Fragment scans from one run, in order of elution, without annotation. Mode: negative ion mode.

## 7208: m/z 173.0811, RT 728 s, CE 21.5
59.012 7%; 99.925 7%; 100.932 4%; 111.080 55%; 115.919 5%; 116.927 11%; 127.112 4%; 129.055 5%; 129.091 5%; 173.081 100%

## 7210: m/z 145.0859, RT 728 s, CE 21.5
68.926 13%; 68.930 16%; 83.049 4%; 99.080 2%; 99.924 4%; 100.932 60%; 101.059 4%; 101.932 5%; 115.919 100%; 116.920 9%; 116.927 4%; 145.086 3%

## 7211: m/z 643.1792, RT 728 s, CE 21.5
70.987 5%; 70.990 26%; 91.004 4%; 100.932 19%; 115.919 37%; 135.005 4%; 152.995 7%; 158.974 100%; 187.096 5%; 227.202 12%; 279.235 6%; 363.194 14%; 372.756 5%

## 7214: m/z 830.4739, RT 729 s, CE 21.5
112.984 6%; 116.927 100%; 481.960 3%; 629.654 3%

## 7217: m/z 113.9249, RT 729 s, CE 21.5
68.994 23%; 69.998 20%; 97.930 10%; 110.039 1%; 113.925 100%

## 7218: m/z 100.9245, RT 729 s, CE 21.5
99.924 32%; 100.925 27%; 100.932 100%; 100.966 1%

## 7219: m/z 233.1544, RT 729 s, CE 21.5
83.049 1%; 159.066 1%; 188.942 1%; 191.915 1%; 208.252 1%; 233.154 100%

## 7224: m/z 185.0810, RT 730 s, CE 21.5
97.064 9%; 98.009 9%; 125.096 38%; 140.899 56%; 141.091 100%; 156.894 83%; 185.081 91%

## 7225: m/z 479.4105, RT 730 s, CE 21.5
59.028 4%; 95.890 4%; 168.869 4%; 398.233 4%; 439.775 4%; 471.170 4%; 479.410 100%

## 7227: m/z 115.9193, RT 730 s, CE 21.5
70.405 1%; 70.409 1%; 99.924 11%; 115.919 100%

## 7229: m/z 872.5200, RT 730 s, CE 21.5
100.932 16%; 115.919 42%; 158.974 100%

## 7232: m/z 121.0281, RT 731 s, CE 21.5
60.938 2%; 83.894 2%; 93.099 2%; 94.028 6%; 121.028 100%

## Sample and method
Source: Solanum lycopersicum
Mass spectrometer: Thermo Q Exactive Plus Orbitrap
Sample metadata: treatment: hypoxia (48 h waterlogging); extract: isopropanol/chloroform/methanol lipid extraction; material: roots; strain: Moneymaker; method: C30 reversed phase, negative mode; chromatography: Reversed phase; Thermo Accucore C30 (150 x 2.1mm,2.6um)
Project: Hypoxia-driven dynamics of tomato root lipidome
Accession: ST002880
